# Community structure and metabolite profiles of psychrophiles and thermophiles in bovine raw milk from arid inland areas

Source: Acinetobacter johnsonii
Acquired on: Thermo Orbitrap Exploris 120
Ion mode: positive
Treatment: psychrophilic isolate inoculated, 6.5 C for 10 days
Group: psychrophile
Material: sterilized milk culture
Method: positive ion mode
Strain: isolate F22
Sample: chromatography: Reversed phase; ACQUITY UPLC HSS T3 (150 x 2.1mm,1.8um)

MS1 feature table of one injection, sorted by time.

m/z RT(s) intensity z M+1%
106.050 47 1.6e5 - -
527.160 47 1.4e5 - -
125.965 47 4.1e4 - -
341.318 47 3.6e4 - -
280.052 47 1.2e5 2 33
100.014 47 1.2e5 - -
281.053 47 4.9e4 - -
541.967 47 4.4e4 1 53
448.168 47 3.7e4 - -
443.049 48 3.6e5 1 13
115.964 48 3.5e5 - -
220.539 48 2.9e5 - -
437.063 48 1.9e5 1 19
221.537 48 1.4e5 2 19
522.204 48 1.3e5 1 29
381.081 48 1.1e5 - -
738.153 48 9.2e4 1 41
199.025 48 8.8e4 - -
438.047 48 8.4e4 1 27
163.061 48 7.3e4 - -
120.066 48 6.5e4 - -
427.077 48 6.0e4 - -
367.083 48 5.8e4 - -
148.061 48 5.8e4 - -
191.039 48 4.9e4 - -
132.077 48 4.3e4 - -
324.218 48 4.3e4 - -
258.007 48 4.1e4 - -
221.041 48 3.8e4 - -
267.903 48 3.5e4 - -
325.114 48 3.7e5 1 14
211.553 48 2.9e5 2 21
145.050 48 2.7e5 1 7
370.084 48 1.7e5 2 36
414.047 48 1.1e5 1 17
558.090 48 9.6e4 1 34
210.534 48 8.2e4 - -
343.125 48 7.8e4 - -
371.085 48 7.6e4 - -
234.991 48 7.4e4 - -
159.077 48 6.3e4 - -
405.051 48 5.9e4 - -
146.082 48 5.8e4 - -
200.045 48 5.8e4 - -
203.564 48 5.7e4 - -
134.045 48 5.3e4 - -
272.066 48 3.8e4 - -
292.104 48 3.7e4 - -
233.983 48 1.2e5 - -
275.994 48 1.1e5 - -
174.969 48 1.0e5 - -
362.098 48 6.2e4 - -
182.079 48 5.7e4 - -
102.013 48 5.1e4 - -
101.012 48 5.1e4 - -
492.024 48 4.9e4 - -
213.923 48 4.3e4 - -
441.054 48 3.6e4 - -
254.950 49 2.1e5 - -
222.113 49 2.0e5 - -
176.092 49 1.9e5 - -
276.017 49 4.4e4 - -
394.041 49 4.1e4 - -
309.938 49 3.6e4 - -
226.955 49 1.1e5 - -
208.944 49 9.7e4 - -
207.986 49 7.9e4 - -
198.002 49 6.5e4 - -
217.960 49 5.3e4 - -
158.953 49 4.6e4 - -
287.234 49 3.7e4 - -
101.071 49 3.7e4 - -
115.964 49 3.1e5 - -
136.062 49 1.0e5 - -
112.051 49 4.1e4 - -
204.087 49 3.7e4 - -
488.084 49 7.3e4 - -
310.114 49 6.3e4 - -
101.012 49 4.7e4 - -
433.021 50 2.2e5 1 12
115.017 50 2.2e5 - -
163.019 50 8.5e4 - -
194.139 50 7.7e4 - -
432.012 50 6.9e4 - -
194.980 50 4.2e4 - -
188.001 50 2.6e5 - -
103.509 50 1.9e5 - -
116.018 50 1.9e5 - -
177.008 50 1.7e5 - -
169.990 50 1.3e5 - -
145.967 50 1.0e5 - -
209.983 50 9.9e4 - -
232.999 50 8.3e4 - -
184.064 50 5.9e4 - -
189.977 50 5.5e4 - -
112.028 50 4.7e4 - -
205.988 50 4.2e4 - -
238.014 50 3.1e5 1 8
181.943 50 2.5e5 - -
176.953 50 1.2e5 - -
184.952 50 8.7e4 - -
229.019 50 8.2e4 - -
209.061 50 6.8e4 - -
174.993 50 5.2e4 - -
186.948 50 4.2e4 - -
104.510 51 8.6e4 - -
117.015 51 6.9e4 - -
183.940 51 6.9e4 - -
146.093 51 5.6e4 - -
178.950 51 4.4e4 - -
147.946 51 4.1e4 - -
133.927 51 2.0e5 - -
174.113 51 1.7e5 - -
178.123 51 1.6e5 1 10
166.944 51 1.1e5 - -
222.970 51 7.9e4 - -
199.954 51 5.6e4 - -
151.941 51 5.0e4 - -
158.082 51 4.2e4 - -
151.938 51 1.5e5 - -
168.941 51 3.8e4 - -
189.960 51 1.7e5 - -
102.091 51 1.2e5 - -
176.928 51 1.0e5 - -
189.074 51 6.7e4 - -
148.933 51 6.1e4 - -
175.955 51 5.2e4 - -
133.931 52 9.0e4 - -
170.962 52 8.8e4 - -
191.957 52 5.9e4 - -
284.835 52 5.9e4 - -
234.959 52 4.1e4 - -
196.009 52 7.2e4 - -
286.832 52 5.0e4 - -
263.685 52 4.8e4 - -
102.092 52 3.4e5 - -
168.014 52 2.3e5 - -
124.087 52 1.9e5 - -
315.205 52 1.6e5 - -
352.125 52 1.4e5 - -
193.175 52 1.2e5 - -
271.527 52 1.0e5 - -
174.149 52 1.0e5 - -
222.173 52 9.5e4 - -
130.123 52 7.0e4 - -
316.103 52 6.7e4 - -
165.055 52 6.1e4 - -
207.926 52 5.8e4 - -
172.134 52 5.4e4 - -
125.071 52 4.9e4 - -
186.077 52 3.9e4 - -
108.518 52 3.8e4 - -
182.082 53 1.5e5 - -
166.098 53 1.3e5 - -
290.190 53 1.2e5 3 51
334.114 53 1.1e5 - -
130.087 53 1.1e5 - -
271.861 53 9.9e4 - -
121.040 53 9.1e4 - -
108.081 53 6.2e4 - -
110.060 53 6.1e4 - -
376.234 53 6.0e4 - -
234.178 53 5.9e4 - -
268.105 53 5.5e4 - -
227.501 53 5.5e4 - -
439.331 53 5.2e4 - -
255.233 53 5.2e4 - -
137.046 53 5.1e4 - -
162.972 53 4.8e4 - -
197.118 53 4.0e4 - -
210.113 53 3.6e4 - -
206.090 53 3.6e4 - -
203.179 53 2.9e5 - -
156.139 53 2.0e5 - -
122.097 53 1.9e5 - -
376.125 53 1.2e5 - -
290.234 53 1.1e5 - -
252.160 53 1.0e5 - -
180.959 53 8.8e4 - -
124.040 53 8.6e4 - -
203.976 53 7.4e4 - -
385.345 53 7.1e4 - -
477.311 53 6.1e4 - -
164.973 53 5.5e4 - -
101.011 53 4.4e4 - -
312.830 53 4.3e4 - -
595.149 53 4.2e4 - -
152.071 53 4.1e4 - -
275.514 53 4.1e4 - -
138.055 53 4.1e4 - -
136.076 53 3.7e4 - -
394.136 53 2.9e5 1 20
362.760 53 2.6e5 2 34
208.134 53 2.4e5 1 16
140.996 53 2.0e5 - -
222.113 53 2.0e5 1 23
264.189 53 1.9e5 2 24
293.856 53 1.4e5 - -
165.114 53 1.4e5 - -
294.864 53 1.2e5 - -
